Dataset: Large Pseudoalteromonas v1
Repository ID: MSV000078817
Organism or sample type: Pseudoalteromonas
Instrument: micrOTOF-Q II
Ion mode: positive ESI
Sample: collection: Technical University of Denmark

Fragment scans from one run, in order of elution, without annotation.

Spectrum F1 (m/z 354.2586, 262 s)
188.0863=83
189.0954=95
201.0911=89
202.0950=131
216.1160=114
242.1269=95
325.2294=139
327.2410=132
339.2333=76
354.2547=999

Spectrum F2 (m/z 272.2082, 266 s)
130.0613=49
144.0449=18
145.0482=21
158.0569=71
159.0664=999
160.0700=169
162.0524=39
172.0749=751
173.0787=142
186.0907=97

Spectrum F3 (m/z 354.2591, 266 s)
174.0804=113
175.0844=151
187.0800=117
201.0953=137
202.0970=121
203.1087=131
215.1088=129
325.2290=145
327.2453=128
354.2544=999

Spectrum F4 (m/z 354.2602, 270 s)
175.0843=107
187.0793=73
188.0855=73
200.0832=86
201.0928=96
202.0961=79
214.0985=100
216.1149=172
327.2461=97
354.2558=999

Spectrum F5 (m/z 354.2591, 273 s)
173.0718=108
202.0977=255
214.0976=113
216.1125=143
228.1158=121
311.2133=103
322.2269=101
325.2307=103
327.2477=138
354.2552=999

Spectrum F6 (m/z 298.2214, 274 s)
158.0564=43
159.0649=450
160.0688=50
162.0508=70
172.0737=999
173.0793=165
184.0733=96
186.0885=39
198.0906=42
298.2174=286

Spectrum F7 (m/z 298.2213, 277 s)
145.0485=49
146.0611=35
158.0571=47
159.0651=452
160.0687=72
172.0741=999
173.0795=180
184.0719=54
198.0879=75
298.2186=258

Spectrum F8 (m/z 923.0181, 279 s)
245.9397=160
250.9091=204
299.9325=177
319.9328=245
321.9341=338
433.9457=164
677.9771=312
789.9862=587
790.9887=166
923.0174=999

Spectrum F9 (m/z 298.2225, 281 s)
159.0658=477
160.0699=52
162.0553=42
172.0745=999
173.0786=181
183.0654=38
184.0753=66
185.0785=38
186.0899=46
198.0897=62

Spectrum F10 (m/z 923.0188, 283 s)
247.9319=590
250.9124=518
319.9432=239
321.9282=766
339.9413=276
451.9560=231
565.9581=565
677.9775=871
789.9937=936
923.0177=999

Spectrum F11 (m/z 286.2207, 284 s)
158.0576=40
159.0657=413
160.0699=61
162.0524=41
172.0746=419
173.0791=60
186.0880=67
200.1058=18
286.2189=999

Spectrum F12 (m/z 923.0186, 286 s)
229.9230=251
245.9384=329
247.9351=412
268.9358=365
321.9319=821
677.9750=322
789.9951=419
923.0123=999

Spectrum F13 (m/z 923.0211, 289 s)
247.9311=377
256.9661=156
299.9291=161
319.9335=154
321.9301=461
431.9466=156
565.9611=196
677.9858=242
789.9855=545
923.0098=999

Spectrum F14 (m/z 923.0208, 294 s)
229.9230=386
247.9276=519
250.9163=443
319.9378=303
321.9327=826
453.9480=386
565.9649=451
677.9762=717
789.9800=999
923.0143=880

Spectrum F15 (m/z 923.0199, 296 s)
247.9329=302
319.9347=279
321.9316=537
451.9465=267
545.9523=246
677.9802=682
789.9884=999
923.0128=884

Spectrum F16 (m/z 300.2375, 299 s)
130.0598=15
158.0598=30
159.0661=277
160.0705=22
162.0490=15
172.0739=329
173.0799=47
186.0895=41
214.1271=20
300.2345=999

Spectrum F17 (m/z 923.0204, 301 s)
229.9238=231
245.9355=262
247.9336=403
299.9283=220
320.9233=254
321.9293=472
339.9398=289
677.9799=551
789.9879=660
923.0085=999

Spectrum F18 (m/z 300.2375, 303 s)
158.0554=36
159.0649=251
160.0686=31
172.0742=304
173.0782=40
174.0846=9
186.0887=38
214.1206=13
242.1560=10
300.2347=999

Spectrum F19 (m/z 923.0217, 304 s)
247.9308=354
248.9163=234
250.9137=243
299.9283=399
319.9361=232
321.9278=541
565.9547=254
677.9760=611
789.9872=762
923.0112=999

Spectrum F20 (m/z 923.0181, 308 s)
245.9349=303
247.9286=486
250.9112=275
319.9285=328
320.9228=295
321.9284=326
565.9601=387
677.9788=379
789.9921=764
923.0183=999

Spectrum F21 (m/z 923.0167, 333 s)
247.9340=442
250.9146=252
299.9263=200
319.9374=335
321.9300=495
677.9760=504
789.9816=300
923.0172=999

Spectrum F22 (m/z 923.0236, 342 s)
319.9359=363
321.9307=701
565.9651=450
677.9751=999
789.9919=817

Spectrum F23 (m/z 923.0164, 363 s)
247.9248=397
319.9291=318
321.9308=337
339.9433=262
565.9583=410
677.9811=331
789.9952=659
923.0074=999

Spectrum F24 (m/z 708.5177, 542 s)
251.0522=105
327.0848=455
328.0845=104
383.1470=193
439.2099=491
440.2164=131
495.2732=999
496.2798=305
497.2760=83
551.3372=179

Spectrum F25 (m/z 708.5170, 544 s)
251.0558=125
327.0844=563
383.1533=224
439.2125=532
440.2167=121
495.2788=999
496.2822=335
497.2744=87
551.3375=258
552.3395=129

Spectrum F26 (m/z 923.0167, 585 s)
229.9230=301
247.9332=435
250.9125=263
319.9301=331
321.9311=787
453.9428=313
545.9474=304
677.9808=632
789.9956=860
923.0131=999

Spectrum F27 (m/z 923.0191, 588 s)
247.9333=371
250.9134=270
299.9270=283
321.9278=300
342.9255=173
543.9666=156
565.9671=194
677.9689=452
789.9902=616
923.0137=999

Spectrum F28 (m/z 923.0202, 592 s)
247.9380=258
250.9112=284
299.9326=252
319.9348=241
321.9308=529
453.9503=181
565.9615=323
677.9816=313
789.9886=999
923.0126=994

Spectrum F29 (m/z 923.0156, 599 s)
229.9235=291
247.9329=377
250.9160=300
299.9355=244
319.9366=363
321.9319=617
677.9781=550
789.9934=999
791.0023=271
923.0160=883
